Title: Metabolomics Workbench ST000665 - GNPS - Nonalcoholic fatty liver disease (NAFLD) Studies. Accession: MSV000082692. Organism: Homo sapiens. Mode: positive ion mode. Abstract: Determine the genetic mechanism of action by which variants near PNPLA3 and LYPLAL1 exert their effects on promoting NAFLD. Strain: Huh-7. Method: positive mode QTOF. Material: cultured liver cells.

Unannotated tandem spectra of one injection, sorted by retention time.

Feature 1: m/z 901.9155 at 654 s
884.777 21
866.765 3
631.563 3
630.546 10
629.556 4
628.539 16
627.534 4
619.560 10
617.543 3
604.539 61
603.533 29
602.520 100
601.518 40
593.549 13
591.535 4
579.531 23
578.523 40
577.520 22
576.503 9
575.499 7
565.521 9
564.634 4
340.288 3
339.291 6

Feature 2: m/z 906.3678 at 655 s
889.806 3
888.808 3
635.586 2
634.584 5
633.573 7
632.568 13
631.564 5
608.566 2
607.556 39
606.551 100
605.546 66
604.537 62
603.534 28
580.538 5
579.528 6
578.522 11
577.516 7
576.504 3
265.253 2

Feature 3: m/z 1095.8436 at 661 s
1095.844 100
1038.866 3
1030.877 5
1030.844 4
1013.864 8
1013.833 6
1000.815 2
1000.765 4
937.826 9
913.811 4
912.808 3
911.824 4
911.782 3
907.852 2
901.780 2
771.683 3
237.085 3
195.036 84
116.967 5

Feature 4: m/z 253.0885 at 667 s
253.092 9
195.037 100
152.989 4
134.980 7
116.969 78
114.953 3
88.938 3
59.064 43

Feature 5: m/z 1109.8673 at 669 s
1109.860 100
195.036 91
116.968 5

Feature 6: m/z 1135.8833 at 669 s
1135.871 100
195.036 89
116.968 6

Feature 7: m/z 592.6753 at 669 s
592.671 100
590.779 8
340.395 2
284.332 2

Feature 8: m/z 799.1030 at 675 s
799.105 14
605.075 32
587.061 4
411.048 100
393.036 3
369.352 25
217.019 60

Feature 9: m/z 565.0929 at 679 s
371.055 100
353.044 4
329.006 14
310.998 6
268.953 3
195.036 27
116.968 3

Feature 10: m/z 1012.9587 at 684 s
1009.673 3
995.897 28
977.886 4
741.673 10
739.656 6
715.658 47
713.642 100
711.628 4
689.641 3
687.628 41
685.611 6
661.613 4
659.595 2
657.581 3
631.565 4
629.549 30
605.549 2
603.535 36
601.518 38
575.503 2
339.290 3

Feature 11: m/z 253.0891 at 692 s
253.089 12
195.036 100
152.989 3
134.979 7
116.969 85
114.953 4
88.938 3
59.063 47

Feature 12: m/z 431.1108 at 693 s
431.111 8
237.083 100
195.035 72
134.977 4
116.968 18

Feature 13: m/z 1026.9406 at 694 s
1026.935 100
1009.909 7
991.888 1
968.866 6
967.867 1
941.847 4
755.682 2
753.690 2
753.656 1
741.673 1
739.661 1
729.672 5
727.660 11
715.654 2
713.645 1
703.653 4
701.640 5
689.643 6
675.626 3
655.563 1
643.561 1
641.552 2
629.549 3
627.546 1
617.547 1
615.532 5
601.517 2
195.035 1

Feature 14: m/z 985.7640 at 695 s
985.768 5
967.911 9
967.858 100
967.809 3
967.796 4
711.616 11
689.610 3
686.600 2
685.628 3
683.618 3
663.630 3
663.619 9
621.716 7
620.703 4
599.493 3
100.113 6

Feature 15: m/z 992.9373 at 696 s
992.938 100
975.920 1
957.899 1
907.776 2
721.695 1
720.678 1
719.668 2
718.661 4
717.670 1
716.677 1
693.651 15
692.647 17
691.650 12
690.644 5
689.639 2
620.708 1
609.562 1
607.545 3
606.542 6
605.541 6
605.066 1
604.539 3
581.538 1
580.530 2
579.520 3
578.514 2
577.515 2
411.047 1

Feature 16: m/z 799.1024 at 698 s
799.099 16
605.073 33
587.065 4
411.046 100
393.037 3
217.018 58

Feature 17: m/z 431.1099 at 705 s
431.112 9
237.083 100
195.036 75
134.979 3
116.968 19

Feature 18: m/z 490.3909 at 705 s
490.395 100
432.113 28
296.142 21
296.007 6
295.140 14
253.088 8
238.115 8
238.087 50
237.084 88
196.043 21
195.036 24
100.114 54
83.089 10
55.057 5

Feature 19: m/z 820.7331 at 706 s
820.734 100
803.804 2
803.725 4
762.592 1
743.625 1
603.537 3
577.521 7
576.512 1
575.501 13
551.499 1
549.483 37
547.469 16
523.472 3
521.455 20
433.027 1
393.050 1
285.243 1

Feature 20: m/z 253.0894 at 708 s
253.091 10
195.037 100
193.004 2
152.989 3
134.978 6
116.968 78
114.953 3
88.937 3
59.063 44

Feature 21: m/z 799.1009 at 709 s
799.104 16
605.074 34
587.065 4
411.047 100
393.038 3
217.018 55

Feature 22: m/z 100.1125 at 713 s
100.114 52
83.088 69
55.057 100
53.041 4

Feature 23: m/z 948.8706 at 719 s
948.871 89
677.643 3
675.605 14
651.611 3
649.590 100
648.736 39
647.571 6
623.585 4
621.566 3
603.533 10
563.507 3
369.354 7

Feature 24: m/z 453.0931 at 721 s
453.092 26
259.064 100
217.018 32

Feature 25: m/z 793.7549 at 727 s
776.695 12
776.586 12
758.599 13
735.560 29
733.840 7
652.577 6
652.539 36
648.736 6
604.537 11
578.505 8
576.507 6
550.489 26
549.477 15
548.471 24
547.479 7
524.473 8
522.459 54
521.457 33
520.445 20
519.457 6
519.437 8
496.462 9
494.430 18
384.365 8
383.372 20
369.348 11
184.073 8
59.062 100

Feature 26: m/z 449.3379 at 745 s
449.340 100
431.240 3
431.048 4
391.229 3
391.069 4
389.123 5
389.058 3
389.024 3
388.989 8
364.045 3
361.029 11
344.994 3
344.920 4
321.002 4
318.980 3
255.191 3
255.106 6
255.088 5
254.979 3
254.089 5
239.000 8
217.017 5
197.043 6
196.039 7
195.036 29
133.091 3
116.967 8
59.063 75

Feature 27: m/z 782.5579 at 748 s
782.562 100
765.737 1
723.492 10
599.501 8
577.517 2
537.484 1
523.472 1
509.456 2
371.357 14
370.355 27
369.351 15
243.208 1
184.073 3
147.116 1
146.982 1

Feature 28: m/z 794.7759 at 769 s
777.746 9
699.263 4
653.543 4
577.518 11
551.505 7
549.487 40
523.471 35
521.455 35
495.440 14
383.367 56
369.352 100
313.282 2
301.288 8
287.276 4
257.227 2

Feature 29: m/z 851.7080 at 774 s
851.706 100
834.758 1
816.664 3
800.628 2
606.553 2
597.486 2
580.534 5
579.529 4
578.522 52
577.518 24
552.506 26
551.502 16
550.493 6
549.487 3

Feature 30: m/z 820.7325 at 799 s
820.736 100
803.705 1
803.673 2
803.073 2
762.597 3
761.497 1
743.621 3
627.051 2
609.052 5
603.540 3
577.515 5
575.502 14
551.502 1
549.485 42
547.471 18
523.470 2
521.455 20
433.031 5
393.035 4
239.000 3
217.017 1

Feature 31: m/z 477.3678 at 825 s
477.367 100
460.282 40
433.045 8
417.152 6
417.103 8
417.055 56
417.012 12
416.974 19
372.947 15
356.957 5
347.997 9
345.100 5
313.025 15
283.221 18
269.033 38
263.019 6
259.066 12
241.105 15
237.079 6
226.986 7
223.027 11
217.019 34
195.036 57
187.034 7
116.968 6
105.030 6
89.063 7
59.063 78

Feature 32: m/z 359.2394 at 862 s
359.242 100
342.099 20
341.301 1
315.035 1
301.137 1
299.200 1
299.167 1
299.013 6
298.950 2
256.962 1
254.967 1
239.093 1
239.000 13
227.062 1
217.018 8
196.981 1
196.953 1
195.038 1
178.966 1
136.927 1
128.955 1

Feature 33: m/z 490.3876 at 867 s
490.385 100
481.803 7
473.322 6
473.290 7
472.379 3
455.250 5
432.121 18
431.121 8
430.113 5
430.052 4
391.286 9
361.198 5
342.004 3
296.140 17
295.134 8
257.028 5
254.176 5
254.094 7
253.091 6
238.085 59
237.082 58
217.017 4
196.041 18
195.036 44
133.082 3
116.966 7
100.112 71
59.062 3

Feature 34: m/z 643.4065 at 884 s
643.405 100
641.345 1
635.398 1
634.895 18
626.389 1
626.361 1
608.566 5
583.281 1
539.051 1
449.034 1
449.000 3
391.064 1
373.063 1
372.060 1
371.056 1
341.307 1
309.194 1
265.165 1
253.089 2
243.150 1
221.138 2
217.019 1
196.039 1
195.036 3
177.112 5
175.097 1
133.086 8
89.061 4

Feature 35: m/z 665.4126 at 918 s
665.419 100
656.907 16
648.540 1
648.388 3
630.541 6
605.148 1
605.067 8
587.049 5
566.567 1
550.489 4
545.167 1
496.283 1
471.189 1
411.045 12
397.240 1
309.188 1
265.163 1
253.087 1
238.999 1
221.139 2
217.017 9
195.036 1
177.112 5
133.086 6
89.061 4
59.062 1

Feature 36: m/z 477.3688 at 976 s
477.373 100
460.279 23
433.026 4
417.162 5
417.052 31
416.978 8
374.927 4
372.947 12
356.991 3
356.953 4
356.924 10
345.101 3
345.091 5
283.224 12
283.121 4
269.034 9
268.996 4
263.021 7
259.066 6
241.105 12
238.999 4
226.987 6
223.028 9
217.020 23
195.036 34
133.087 3
116.966 4
59.063 42

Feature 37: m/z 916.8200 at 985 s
916.816 100
899.559 3
881.563 5
863.588 1
856.570 1
851.522 3
839.474 2
834.578 4
821.469 4
749.421 1
722.574 1
722.527 1
722.480 1
617.552 4
603.537 4
300.329 4
59.063 5

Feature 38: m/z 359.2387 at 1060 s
359.241 100
342.097 19
341.096 1
316.958 1
299.193 1
299.105 1
299.055 1
299.015 8
298.950 4
298.900 1
257.968 1
256.995 1
256.966 1
254.981 1
240.985 1
239.000 13
238.932 1
230.047 1
227.061 1
217.018 9
216.949 1
196.947 1
195.034 1
178.971 1
136.924 1
128.953 1

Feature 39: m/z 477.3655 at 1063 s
477.368 100
460.283 18
433.043 19
417.055 68
416.981 54
398.975 8
390.991 18
373.019 6
372.941 20
357.005 19
356.957 21
356.921 6
345.093 16
314.984 44
313.027 21
296.900 9
283.225 11
269.035 33
269.003 17
263.016 12
259.066 11
241.100 9
226.988 21
223.024 16
217.017 29
195.037 43
116.966 7
59.062 64

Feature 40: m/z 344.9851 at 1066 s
344.985 75
328.081 6
262.981 100
241.071 2
225.010 2
199.026 5
181.014 12
180.978 5
104.993 27

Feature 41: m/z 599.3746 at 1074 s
599.381 100
597.476 1
591.363 2
590.869 24
582.353 4
397.249 1
353.217 2
309.187 1
265.165 1
243.153 1
221.138 4
199.126 1
195.035 1
177.112 7
175.096 1
155.100 1
133.086 12
131.069 1
89.061 6
87.046 1

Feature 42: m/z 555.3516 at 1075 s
555.357 100
553.571 2
553.441 2
546.875 2
546.843 31
538.338 2
538.321 9
538.216 2
435.001 1
434.838 1
391.003 4
390.980 3
390.962 2
372.101 1
371.104 2
327.205 2
243.157 2
221.141 5
219.121 2
199.133 2
177.111 9
175.105 1
164.920 2
155.098 1
133.086 10
124.083 2
116.964 1
89.061 8

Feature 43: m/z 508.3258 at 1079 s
508.325 100
502.986 5
502.680 7
502.652 25
496.976 14
221.140 8
199.126 2
196.038 20
195.037 61
177.113 10
155.099 5
133.087 23
116.964 8
89.061 20
73.028 3

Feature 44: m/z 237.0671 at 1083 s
195.036 83
159.033 4
158.997 7
152.990 2
134.979 8
116.968 100
114.952 6
98.976 12
88.937 6

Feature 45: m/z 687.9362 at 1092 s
687.935 100
679.455 1
679.424 14
678.932 2
265.164 1
221.135 1
177.111 5
133.086 7
89.060 4
87.046 1

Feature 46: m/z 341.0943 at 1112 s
341.097 100
296.957 11
281.005 5
280.968 4
280.931 2
261.035 3
260.952 2
258.962 4
258.934 2
247.055 3
240.984 2
239.020 2
237.032 2
229.042 6
221.019 3
220.945 15
219.054 2
218.954 4
216.951 3
215.030 5
214.951 5
165.071 4
160.993 3
160.953 3
158.996 9
152.062 2
98.974 5
59.063 2

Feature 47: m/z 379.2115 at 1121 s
319.005 10
318.966 3
280.097 4
276.973 5
275.012 8
274.976 3
260.958 2
258.963 33
257.967 4
257.001 11
256.966 23
232.964 9
220.941 2
216.949 4
214.954 100
198.960 3
196.944 10
172.944 8
154.933 9
149.023 5
98.976 3

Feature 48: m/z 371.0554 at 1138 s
371.054 100
354.218 6
329.007 18
311.017 4
310.996 5
310.890 3
293.003 21
292.874 3
268.952 6
268.263 17
250.994 5
232.979 21
195.036 80
184.854 2
148.905 3
146.873 3
134.979 2
116.968 37
59.063 43
